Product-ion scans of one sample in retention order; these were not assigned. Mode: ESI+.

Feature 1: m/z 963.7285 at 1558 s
strong (>30%): 655.5716
medium (5-30%): 291.2383 347.2890 945.8098
weak (<5%): 329.2474 927.7786 928.8915 946.8977

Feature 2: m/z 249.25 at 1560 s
strong (>30%): 118.1322 132.1478
medium (5-30%): 231.1548
weak (<5%): 189.1602 191.1978 203.1807 205.1496 207.2112 221.2278 232.1550

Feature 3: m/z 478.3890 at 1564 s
strong (>30%): 418.3731 460.3658 461.2834
medium (5-30%): 123.0390 157.1083 251.1241 348.2511 365.2057 390.3183 391.2957 393.1388 404.3297 415.1591 416.2657 419.2292 420.2858 421.2845 432.2709 433.3299 434.3051 435.2513 442.3405 443.2955 459.4690 462.3029 469.6750
weak (<5%): 347.0278 437.2286

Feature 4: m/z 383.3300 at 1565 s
strong (>30%): 327.1678 365.2987
medium (5-30%): 123.0924 137.1026 157.1572 163.2139 209.1237 211.2547 213.2355 239.2641 251.1400 253.1634 267.2447 295.2190 309.2306 323.2640 325.2318 337.2638 341.2198 347.2833 355.2792 366.3579
weak (<5%): 181.2097 225.1232 271.2409 281.3156 311.3893 324.3203

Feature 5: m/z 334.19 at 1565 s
strong (>30%): 104.9924 215.1283 334.1909
medium (5-30%): 99.0439 101.0596 111.0812 113.0596 169.0865 241.2742 274.1241 316.1889 316.2256
weak (<5%): 97.0647 103.8545 137.1143 202.8223 232.0675 280.0987

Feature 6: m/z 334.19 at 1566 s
strong (>30%): 215.1842 316.2058 317.2420
medium (5-30%): 97.1236 99.1026 105.0853 111.0464 113.1113 115.1187 137.0538 141.1576 149.1287 151.0320 157.1884 167.1524 169.1565 171.0967 229.2660 249.0904 257.2438 267.2520 271.3193 274.2457 276.1080 277.2443 290.1591 292.2242 299.2223

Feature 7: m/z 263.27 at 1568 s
strong (>30%): 132.1386
weak (<5%): 104.9924 146.1543 245.1541

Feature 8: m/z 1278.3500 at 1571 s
strong (>30%): 281.0970 340.9722 355.0807 356.0725 357.1658 429.1295 430.1410 431.1480 503.0680 505.1440
medium (5-30%): 267.0700 282.0138 283.0086 295.1317 299.0776 324.9707 342.0096 342.9559 359.0645 504.1147 578.1696 1260.0264 1260.7888 1261.4413
weak (<5%): 369.2229 370.2184 415.1357 1244.7964

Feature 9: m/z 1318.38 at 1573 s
strong (>30%): 977.5800 987.6887 1173.6400 1204.8534 1233.8228 1258.0287 1299.6420 1300.4161 1301.3367
medium (5-30%): 804.7825 815.7661 885.9300 938.2801 944.0015 1029.0913 1061.9514 1066.5695 1103.1035 1129.9912 1146.7847 1197.2048 1202.0402 1215.2743 1256.2764 1261.5892 1262.5304 1282.0251 1283.3799

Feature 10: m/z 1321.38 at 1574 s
strong (>30%): 1303.4178
medium (5-30%): 703.3706 892.0244 901.7125 909.9716 983.6881 1019.9527 1028.8953 1058.1443 1075.5077 1079.1938 1125.2096 1178.8081 1229.8152 1236.2634 1239.9137 1247.2229 1257.6862 1260.5118 1261.5146 1263.1478 1277.2418 1280.1400 1283.8226 1286.0339 1286.9043 1304.2211 1318.1199

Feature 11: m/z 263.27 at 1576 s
strong (>30%): 132.1385
weak (<5%): 104.9924 146.1541

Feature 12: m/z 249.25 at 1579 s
strong (>30%): 132.1307
medium (5-30%): 118.1043 231.1330
weak (<5%): 187.1877 189.0520 191.0998 203.1248 205.0713 207.1146 213.1632 221.1414 232.1657

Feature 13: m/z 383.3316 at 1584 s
strong (>30%): 327.1018 365.3056
medium (5-30%): 109.1273 123.1191 137.0467 177.1185 193.1141 197.1858 239.1555 251.1945 253.1708 267.1917 271.3015 295.1871 309.2302 321.1717 323.1678 325.1766 337.2436 339.3702 347.2422 366.2116
weak (<5%): 183.1899 209.1436 211.2484 265.2024 305.1972 364.4371

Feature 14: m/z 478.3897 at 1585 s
strong (>30%): 460.3348 461.3477
medium (5-30%): 113.0473 157.1455 305.2288 335.3107 337.2862 348.2182 365.2662 377.2599 379.2953 389.3464 391.2943 393.1150 415.4571 417.3889 418.2216 419.1535 420.2400 421.2248 432.4611 434.1956 435.2163 436.3431 437.2929 442.2179 443.2717 459.4413

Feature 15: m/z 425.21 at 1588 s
strong (>30%): 365.2557 407.3309
medium (5-30%): 123.1059 181.1462 209.0895 237.1479 239.0852 251.1249 253.1639 277.1159 281.2678 293.1981 295.1873 311.2196 313.3049 323.2142 325.2821 337.2944 351.2921 366.2232 367.2295 369.3443 379.2687 381.2045 383.2523 389.2906 406.4410 408.3275

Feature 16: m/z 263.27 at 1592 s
strong (>30%): 132.1385
weak (<5%): 104.9923 146.1541 245.1534 245.2268

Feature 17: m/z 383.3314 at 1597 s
strong (>30%): 383.3301
medium (5-30%): 365.2380
weak (<5%): 123.0128 157.1044 163.1410 183.0637 193.0595 209.1913 211.2222 225.2371 239.0995 247.2773 251.1889 253.1220 267.1690 271.1063 281.1225 295.2584 309.2526 311.2386 323.1426 325.1534 327.0572 337.2549 341.2157 347.1729 355.3894 366.2304

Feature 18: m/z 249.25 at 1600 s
strong (>30%): 132.1447
medium (5-30%): 118.1229 231.1450
weak (<5%): 189.0508 191.0746 203.1300 205.1783 207.1797 221.1650 232.0956

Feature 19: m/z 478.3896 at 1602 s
strong (>30%): 460.3452 461.2458
medium (5-30%): 341.2020 377.3286 390.4401 391.3418 393.2101 416.3976 417.3591 418.1810 419.1488 420.2585 421.2146 432.3078 433.2840 434.3935 435.2925 442.4030 443.2613 459.4262 469.0927 470.0488
weak (<5%): 157.1065 331.2061 348.2675 375.3455 427.1082 437.0518

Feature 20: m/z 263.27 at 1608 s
strong (>30%): 132.1385
weak (<5%): 104.9923 146.1543 245.2275

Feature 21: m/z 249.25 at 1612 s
strong (>30%): 132.1026
medium (5-30%): 118.1505 231.1426
weak (<5%): 189.0960 203.2375 207.1260 221.1676 232.1628

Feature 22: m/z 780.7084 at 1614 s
strong (>30%): 509.4786 521.5212 535.4977
medium (5-30%): 481.4805 495.4594 507.5699 523.4998 537.5172 549.5333 563.5286 763.7540
weak (<5%): 493.4831 536.3638 577.5304 745.6888 761.9935 762.8712

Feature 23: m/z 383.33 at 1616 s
strong (>30%): 327.1280 365.2944
medium (5-30%): 123.1569 137.1092 157.1387 163.1850 197.1995 239.2875 251.1045 253.1406 269.1628 271.3377 281.1833 295.2426 309.1639 323.2259 324.3628 325.2924 337.2768 339.3000 341.2189 347.3242 366.3327
weak (<5%): 183.1786 211.1239

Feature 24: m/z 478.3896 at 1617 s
strong (>30%): 460.3889 461.3927
medium (5-30%): 285.0657 337.3472 373.1347 391.2794 393.2894 417.4346 418.3264 419.2262 420.1949 421.2450 432.4120 433.3375 434.3776 435.2067 436.2427 441.4906 443.2347 459.4129
weak (<5%): 157.1024 347.3091 348.2376 365.3053 404.3000 405.2744 427.3955 462.5608

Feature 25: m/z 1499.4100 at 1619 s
strong (>30%): 341.0479 355.0425 429.1252 503.1444 1449.1315 1465.5938 1481.1738 1482.1901
medium (5-30%): 324.9590 326.0070 356.1591 369.0832 430.1602 577.1949 762.3746 1141.5419 1398.3621 1435.2101 1439.1676 1441.9023 1446.3621 1450.2887 1451.1616 1453.1746 1454.6073 1464.4139 1469.2855 1483.0156

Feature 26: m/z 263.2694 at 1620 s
strong (>30%): 132.1385
weak (<5%): 104.9924 146.1543

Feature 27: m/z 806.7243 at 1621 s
strong (>30%): 535.4799
medium (5-30%): 507.5083 509.4509 521.4813 533.6284 547.5245 549.4925 561.5185 563.5054 789.7455
weak (<5%): 519.4860 537.4542 550.4138 575.5204 788.9031

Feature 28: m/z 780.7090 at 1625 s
strong (>30%): 509.4945 521.5259 523.5166 535.5378 537.5238
medium (5-30%): 481.4412 495.4981 507.5139 549.4901 762.8795 763.7501
weak (<5%): 493.4753 510.1828 522.8995 524.3505 536.4930 551.5591 563.5163 744.7785 745.6815 761.9885

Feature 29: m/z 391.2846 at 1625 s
strong (>30%): 113.0920 149.0086 150.0083 279.1412 280.1618 374.3157
medium (5-30%): 71.0625 167.0222 168.1444 195.1290 261.2122 262.1787 332.0872 357.2795 373.4228 375.1747
weak (<5%): 99.1154 123.1003 196.0999 329.2724 334.0563 345.7109 346.4000 348.3958 349.2777 356.2402 364.3038 384.2445

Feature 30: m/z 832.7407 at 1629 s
strong (>30%): 547.5322 561.5345 575.5757
medium (5-30%): 533.5275 535.5198 573.5755 589.5858 815.8101
weak (<5%): 311.2958 355.1219 507.5197 509.5982 521.5240 537.5339 549.5398 559.5876 562.2048 563.5273 587.5762 797.9142 814.8005

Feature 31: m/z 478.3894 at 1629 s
strong (>30%): 418.2086 460.3602 461.2927
medium (5-30%): 157.1680 283.2361 337.2211 391.2289 393.2105 398.2157 401.1997 415.3044 417.2353 419.1819 420.2571 421.2405 434.3162 435.2950 436.2945 442.3925 443.2578 459.4309 467.6604 469.2303
weak (<5%): 305.2014 347.3240 359.2227 365.2222 379.2458

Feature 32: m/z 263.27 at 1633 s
strong (>30%): 132.1386
weak (<5%): 146.1541 219.0931 245.2265

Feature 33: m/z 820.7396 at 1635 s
strong (>30%): 549.5324
medium (5-30%): 521.5207 523.5616 535.5475 547.6082 561.5823 563.5511 575.5766 577.5901 803.8333
weak (<5%): 533.5410 550.3160 551.5309 589.5872 603.6058 803.0671

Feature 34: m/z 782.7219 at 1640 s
strong (>30%): 509.4799 523.4957 537.4981
medium (5-30%): 495.4803 551.5193 565.5189 763.8387 764.8047
weak (<5%): 481.4420 510.2816 511.4862 524.3342 538.2712

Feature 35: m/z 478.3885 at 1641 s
strong (>30%): 460.3989 461.3004
medium (5-30%): 265.1591 293.2860 307.2777 348.3831 365.2036 379.2635 390.2925 391.3142 393.1623 404.1981 415.4163 417.2817 418.2480 419.2950 420.2381 421.2356 432.3764 433.4094 434.1961 435.2462 442.3010 443.2489 469.5736
weak (<5%): 337.2826 405.1421 416.3596

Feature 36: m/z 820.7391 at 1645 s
strong (>30%): 549.4811
medium (5-30%): 521.5112 523.5139 535.5004 547.5994 563.5160 575.5081 577.5563 803.7894
weak (<5%): 313.3106 550.2206 551.4698 561.5023

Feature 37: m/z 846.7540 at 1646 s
strong (>30%): 575.5043
medium (5-30%): 547.5170 549.5145 561.4973 573.6046 829.7990
weak (<5%): 311.2784 339.3159 521.5063 523.5123 551.5350 576.1938 577.5046 589.5251 601.5176 603.5420 811.7294 829.1511

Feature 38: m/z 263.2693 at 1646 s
strong (>30%): 132.1385
weak (<5%): 146.1543 219.0914

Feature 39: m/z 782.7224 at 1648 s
strong (>30%): 509.4830 523.4889 537.4970
medium (5-30%): 495.4678 551.4987 565.5414 763.8210 764.8229
weak (<5%): 481.4213 510.3538 524.2260 538.2056 745.8300

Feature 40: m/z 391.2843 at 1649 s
strong (>30%): 148.9990 150.0424 279.1528 280.1786
medium (5-30%): 71.0803 113.1211 114.1075 167.0087 168.0640 195.1410 260.9723 262.0704 332.2885 348.4268 373.3927 374.3022 375.2168
weak (<5%): 97.1187 99.0867 329.2661 330.3529 334.2162 345.9205 349.3602 350.2585 356.2740 357.2819 384.3218

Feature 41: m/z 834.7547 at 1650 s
strong (>30%): 535.5417 549.5478 563.5380
medium (5-30%): 537.5297 547.5221 561.6478 575.5570 577.5607 817.8108
weak (<5%): 509.5164 521.5135 533.5276 564.3036 565.5212 578.6241 589.5585 591.5854 603.5571 817.0550

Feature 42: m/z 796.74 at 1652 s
strong (>30%): 523.5015 537.5071 551.5190
medium (5-30%): 495.4443 509.5055 524.4149 565.5549
weak (<5%): 525.4816 538.2778 552.4351 579.5956 777.9396 778.8516 779.7130

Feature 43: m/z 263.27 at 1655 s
strong (>30%): 132.1385
weak (<5%): 146.1540 245.2261

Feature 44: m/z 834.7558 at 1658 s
strong (>30%): 549.5017 563.5041
medium (5-30%): 535.4896 537.5076 547.5025 561.5790 575.5328 577.5397 817.7661
weak (<5%): 533.4606 564.1992 578.6032 589.5311 591.5542 816.9558

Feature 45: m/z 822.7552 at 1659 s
strong (>30%): 523.5477 537.6018 549.6393 551.5996 563.6100
medium (5-30%): 535.5672 550.8479 565.6005 577.5947 805.8851
weak (<5%): 509.5471 521.5458 524.4991 536.7503 552.4379 564.6658 579.6055 591.6229 805.0217 822.7632

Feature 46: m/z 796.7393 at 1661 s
strong (>30%): 523.5612 537.5704 551.5728
medium (5-30%): 509.5704
weak (<5%): 495.5405 524.3438 552.3238 565.6066 579.5624 777.9333 778.9016 796.7482

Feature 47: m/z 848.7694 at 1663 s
strong (>30%): 549.5386 563.5359 575.5881 577.5256
medium (5-30%): 551.5259 561.5687 589.5865 591.5469 603.5694 831.7961
weak (<5%): 313.2370 521.5250 523.5368 535.4720 537.6360 547.5660 550.4190 564.4421 578.3459 579.5248 592.6072 605.5959 813.7825 830.8431

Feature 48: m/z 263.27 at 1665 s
strong (>30%): 132.1384
weak (<5%): 146.1538 245.2264

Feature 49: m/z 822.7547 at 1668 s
strong (>30%): 549.5831 551.4969
medium (5-30%): 523.4962 535.5155 537.5906 563.5248 577.5288 805.7877
weak (<5%): 521.5046 550.5729 552.2722 565.5300 579.5511

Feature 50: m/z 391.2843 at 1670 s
strong (>30%): 113.0806 149.0285 150.0102 279.1450 280.1501 374.2759
medium (5-30%): 167.0834 168.0207 261.1279 262.1751 332.1506 357.2423 373.3030 375.3685
weak (<5%): 72.0711 97.1148 99.0461 195.1556 285.2806 292.2269 315.2554 320.1523 333.2363 334.2010 346.1410 350.2507 364.2047 384.2196

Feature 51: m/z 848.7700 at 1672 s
strong (>30%): 549.5492 575.6195 577.5429
medium (5-30%): 551.5676 563.5563 603.5721 831.8599
weak (<5%): 313.2950 523.5508 547.5598 561.5441 578.3199 589.5872 591.5789 605.5982 831.2279

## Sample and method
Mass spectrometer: LTQ Velos ETD
Study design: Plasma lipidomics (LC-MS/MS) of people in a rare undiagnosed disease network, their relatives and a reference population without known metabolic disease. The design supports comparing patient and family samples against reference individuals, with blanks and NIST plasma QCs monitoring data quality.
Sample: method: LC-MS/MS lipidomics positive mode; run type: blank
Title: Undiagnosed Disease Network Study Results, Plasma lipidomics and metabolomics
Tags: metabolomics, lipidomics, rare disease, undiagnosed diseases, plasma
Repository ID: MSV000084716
